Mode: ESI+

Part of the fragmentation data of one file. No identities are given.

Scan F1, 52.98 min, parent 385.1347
385.135, 100.00
